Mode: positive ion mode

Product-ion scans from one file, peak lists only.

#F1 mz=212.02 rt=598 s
108.04 <1>,
150.00 <2>,
151.01 <10>,
152.02 <1>,
179.04 <1>,
182.98 <1>,
183.99 <48>,
212.02 <100>
